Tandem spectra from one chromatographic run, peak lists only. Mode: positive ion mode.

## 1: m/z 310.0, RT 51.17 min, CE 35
138.9; 1255
170.8; 1053
250.0; 2049
279.3; 3720
291.9; 10000

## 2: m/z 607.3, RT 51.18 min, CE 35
606.9; 10000

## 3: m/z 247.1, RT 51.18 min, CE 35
226.0; 306
228.9; 10000

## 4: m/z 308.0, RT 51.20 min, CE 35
229.9; 2203
266.7; 1252
272.3; 1475
279.7; 3731
289.9; 9824
290.9; 10000

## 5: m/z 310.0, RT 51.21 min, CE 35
192.8; 544
267.8; 1997
281.2; 4023
281.9; 2372
283.9; 1836
291.7; 10000
292.7; 3553

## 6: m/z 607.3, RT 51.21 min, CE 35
607.0; 10000

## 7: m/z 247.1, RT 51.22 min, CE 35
182.8; 5910
189.0; 10000

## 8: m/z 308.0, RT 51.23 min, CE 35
272.8; 550
279.8; 4042
280.7; 1669
286.9; 6437
287.9; 1507
289.8; 10000
290.7; 9776
291.9; 958
292.9; 1674

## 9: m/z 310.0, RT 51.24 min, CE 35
249.7; 6255
263.7; 10000
294.1; 1849

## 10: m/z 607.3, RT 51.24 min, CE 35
606.9; 10000

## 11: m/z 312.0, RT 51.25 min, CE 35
237.8; 4
269.8; 7
284.9; 8
295.0; 15
300.0; 2
311.6; 10000

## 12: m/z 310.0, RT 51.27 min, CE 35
250.0; 2491
250.9; 3835
279.0; 6001
287.8; 6488
291.7; 10000
292.9; 6847

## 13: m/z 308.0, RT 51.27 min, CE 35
183.9; 1969
233.0; 1052
265.7; 10000
289.1; 1825
289.9; 6856
290.7; 4519

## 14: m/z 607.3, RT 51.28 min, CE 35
606.9; 10000

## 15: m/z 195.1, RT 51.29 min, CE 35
194.6; 10000

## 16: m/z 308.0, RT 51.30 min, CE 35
250.0; 582
272.2; 2283
290.8; 10000

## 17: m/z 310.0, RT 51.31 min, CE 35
228.2; 1698
289.0; 9416
290.9; 1700
291.7; 10000
292.7; 4681
307.9; 1549

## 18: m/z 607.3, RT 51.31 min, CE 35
606.9; 10000

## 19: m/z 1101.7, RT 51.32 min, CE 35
484.9; 729
485.8; 959
486.7; 424
646.9; 1327
647.9; 1757
664.9; 6924
665.9; 10000
891.5; 732
892.3; 1208
893.1; 1841
971.0; 735
1043.9; 7104
1084.1; 5850
1085.3; 472

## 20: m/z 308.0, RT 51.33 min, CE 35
248.7; 974
271.2; 4748
279.7; 10000
290.8; 8207

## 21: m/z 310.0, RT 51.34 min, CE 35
277.8; 1394
281.8; 7752
289.3; 10000
292.7; 3468

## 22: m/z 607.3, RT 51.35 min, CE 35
606.9; 10000

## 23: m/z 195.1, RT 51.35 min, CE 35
194.6; 10000

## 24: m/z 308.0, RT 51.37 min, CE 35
142.9; 1982
243.0; 1297
249.0; 1204
261.8; 1594
266.7; 4715
272.7; 4444
281.1; 2535
286.8; 3128
289.3; 6878
290.1; 8503
290.8; 10000
299.2; 6366

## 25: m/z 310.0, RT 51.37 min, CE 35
281.8; 1718
287.0; 3049
291.8; 10000
292.8; 3882
300.7; 3509

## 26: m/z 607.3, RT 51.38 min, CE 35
606.9; 10000

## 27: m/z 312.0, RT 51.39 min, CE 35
253.9; 823
278.1; 800
293.7; 10000
294.7; 2209

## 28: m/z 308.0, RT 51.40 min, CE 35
232.8; 2803
244.2; 1399
272.3; 10000
290.8; 4575

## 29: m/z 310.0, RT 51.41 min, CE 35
290.7; 1089
291.7; 10000
293.1; 821
300.8; 2359

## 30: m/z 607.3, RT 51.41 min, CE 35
606.9; 10000

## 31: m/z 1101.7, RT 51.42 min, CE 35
485.8; 961
608.0; 553
647.0; 1403
647.9; 1583
664.9; 7080
665.9; 10000
892.1; 1296
893.0; 2661
971.1; 593
1043.0; 679
1044.0; 6509
1083.6; 880
1084.2; 4602
1102.0; 1179

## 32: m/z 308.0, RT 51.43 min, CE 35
249.0; 5671
266.7; 1842
272.9; 7238
281.8; 4891
287.7; 6332
288.8; 10000

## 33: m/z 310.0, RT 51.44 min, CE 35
234.0; 5800
251.8; 2370
273.8; 1750
282.1; 5800
291.0; 10000
291.9; 5616
293.0; 7078

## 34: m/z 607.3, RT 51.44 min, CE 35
606.9; 10000

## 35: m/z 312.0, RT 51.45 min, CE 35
190.8; 507
251.8; 1167
266.9; 1195
270.7; 2657
291.8; 1557
293.8; 10000
294.8; 6294

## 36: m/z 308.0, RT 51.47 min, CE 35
174.9; 635
262.7; 458
265.8; 8121
272.0; 1514
272.9; 774
279.8; 1301
280.8; 889
290.4; 10000

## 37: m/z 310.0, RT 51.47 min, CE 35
197.8; 6795
279.1; 5331
291.8; 7485
292.8; 10000
297.1; 6038

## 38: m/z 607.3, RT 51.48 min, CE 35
606.9; 10000

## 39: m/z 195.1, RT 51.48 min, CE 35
194.6; 10000

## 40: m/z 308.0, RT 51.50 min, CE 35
250.8; 1729
266.8; 7325
289.8; 10000
290.7; 2569

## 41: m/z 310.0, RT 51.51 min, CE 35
283.7; 456
289.1; 416
292.0; 10000
293.0; 1221

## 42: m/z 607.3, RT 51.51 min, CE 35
606.9; 10000

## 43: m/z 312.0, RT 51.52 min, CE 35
251.8; 2444
266.7; 1617
275.9; 694
293.9; 10000
295.0; 2298
302.3; 1231

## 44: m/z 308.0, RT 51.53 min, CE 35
247.9; 4306
265.7; 2288
272.1; 1827
290.7; 10000

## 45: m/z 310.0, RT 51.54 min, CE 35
136.9; 512
274.8; 684
292.0; 10000
292.8; 7882
297.3; 1520
300.3; 1745

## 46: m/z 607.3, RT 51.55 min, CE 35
606.9; 10000

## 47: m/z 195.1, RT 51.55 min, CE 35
194.6; 10000

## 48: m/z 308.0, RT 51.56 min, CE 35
251.8; 3780
272.3; 10000
275.8; 2712
280.9; 6784

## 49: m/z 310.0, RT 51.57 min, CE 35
190.9; 1227
251.8; 983
273.8; 6220
291.8; 10000

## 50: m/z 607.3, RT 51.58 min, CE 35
606.8; 10000

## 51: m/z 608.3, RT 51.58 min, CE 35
194.6; 665
381.0; 358
395.8; 1417
397.0; 10000
433.8; 236
447.9; 375
555.0; 507
572.1; 251
576.8; 1335
590.4; 579
592.1; 344

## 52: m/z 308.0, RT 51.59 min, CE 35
288.8; 2812
289.8; 10000
291.7; 5089

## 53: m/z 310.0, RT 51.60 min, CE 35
123.9; 694
238.8; 839
251.8; 954
265.1; 1246
265.9; 4915
267.7; 7874
279.2; 486
289.2; 936
291.2; 6325
291.9; 10000
297.4; 5785

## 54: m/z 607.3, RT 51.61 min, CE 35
606.9; 10000

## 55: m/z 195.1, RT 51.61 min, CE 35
177.0; 10000

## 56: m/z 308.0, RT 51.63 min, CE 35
249.0; 4108
258.8; 1110
262.1; 1718
262.8; 1348
271.9; 4019
289.8; 10000
290.7; 8086
298.3; 3647

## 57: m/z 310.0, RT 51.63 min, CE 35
291.8; 10000
292.7; 8673

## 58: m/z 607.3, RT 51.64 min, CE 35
607.0; 10000

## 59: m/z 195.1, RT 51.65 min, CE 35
194.6; 10000

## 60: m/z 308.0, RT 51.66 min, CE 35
96.9; 1288
272.8; 1197
290.7; 10000

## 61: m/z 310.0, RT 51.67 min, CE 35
212.2; 451
251.9; 922
264.0; 496
286.2; 3594
291.8; 10000
308.0; 1128

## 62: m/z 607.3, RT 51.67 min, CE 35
606.8; 10000

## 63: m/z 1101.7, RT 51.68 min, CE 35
484.9; 795
485.9; 793
646.9; 1639
648.0; 1859
664.9; 6689
665.9; 10000
860.1; 586
892.1; 1266
892.9; 2131
970.8; 454
1043.4; 1273
1044.1; 5264
1084.1; 5635
1102.0; 1104

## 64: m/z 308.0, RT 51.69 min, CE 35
233.9; 1462
261.8; 961
266.8; 234
280.8; 917
289.9; 10000
300.1; 799

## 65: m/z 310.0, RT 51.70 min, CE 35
182.9; 4669
234.9; 767
252.7; 991
281.7; 4106
289.3; 1478
291.7; 10000
292.8; 5229

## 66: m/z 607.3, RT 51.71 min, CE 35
606.9; 10000

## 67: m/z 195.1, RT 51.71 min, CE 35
194.6; 10000

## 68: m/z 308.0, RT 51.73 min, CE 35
266.7; 3049
271.3; 2022
279.8; 3735
281.9; 1346
284.9; 2830
290.0; 10000

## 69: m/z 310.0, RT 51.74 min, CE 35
223.8; 3312
279.8; 10000
281.8; 7661
288.8; 9661

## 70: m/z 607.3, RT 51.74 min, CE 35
606.9; 10000

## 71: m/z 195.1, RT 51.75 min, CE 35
186.2; 10000

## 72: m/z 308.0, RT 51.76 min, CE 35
265.7; 5037
272.8; 1365
279.7; 6088
285.3; 4139
290.9; 10000
299.9; 4206

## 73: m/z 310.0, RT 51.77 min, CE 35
262.8; 2399
263.8; 396
288.8; 1923
291.8; 10000
292.7; 445
297.9; 1543

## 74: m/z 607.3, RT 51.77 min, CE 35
606.9; 10000

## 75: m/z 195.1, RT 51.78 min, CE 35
194.6; 10000

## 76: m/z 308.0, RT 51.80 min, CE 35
138.9; 1490
159.8; 2387
235.2; 5597
272.0; 3801
279.7; 1492
290.8; 10000

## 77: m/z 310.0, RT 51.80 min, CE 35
251.9; 3140
260.1; 510
265.7; 693
267.1; 3392
267.7; 1449
268.8; 4273
284.0; 3915
291.8; 10000
292.9; 4994
298.0; 3565

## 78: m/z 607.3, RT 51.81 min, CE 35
606.9; 10000

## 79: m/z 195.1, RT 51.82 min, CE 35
148.9; 10000

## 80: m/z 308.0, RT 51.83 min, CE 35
194.9; 5117
266.7; 6765
272.9; 2959
280.7; 506
289.7; 7523
290.7; 10000

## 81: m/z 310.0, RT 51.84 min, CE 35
181.9; 1505
185.8; 1351
191.8; 1411
197.9; 1614
278.9; 1484
279.8; 3147
282.8; 1663
289.3; 4566
291.8; 8330
292.8; 10000

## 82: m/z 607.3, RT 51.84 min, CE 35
606.9; 10000

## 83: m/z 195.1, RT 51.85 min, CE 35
194.6; 10000

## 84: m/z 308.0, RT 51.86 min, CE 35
196.9; 1381
265.3; 869
280.0; 4521
280.7; 653
288.3; 1246
289.9; 10000
290.8; 5997
298.8; 1710
304.8; 518

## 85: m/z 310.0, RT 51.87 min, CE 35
120.9; 3138
251.7; 8735
282.9; 8199
291.9; 10000

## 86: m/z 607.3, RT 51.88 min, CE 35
606.9; 10000

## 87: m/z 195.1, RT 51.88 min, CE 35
194.6; 10000

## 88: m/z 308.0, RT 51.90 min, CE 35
234.8; 6477
290.9; 10000

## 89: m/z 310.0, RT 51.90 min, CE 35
125.9; 1094
282.3; 5293
288.8; 8162
297.0; 10000
301.2; 3455

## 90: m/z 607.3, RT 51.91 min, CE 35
607.0; 10000

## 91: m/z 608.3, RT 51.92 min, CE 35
608.8; 10000

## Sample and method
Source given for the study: Solanum lycopersicum
MS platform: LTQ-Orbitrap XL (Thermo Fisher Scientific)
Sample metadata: ecotype: Micro-Tom; organism: Solanum lycopersicum; dev stage: stage 2 fruit
Dataset: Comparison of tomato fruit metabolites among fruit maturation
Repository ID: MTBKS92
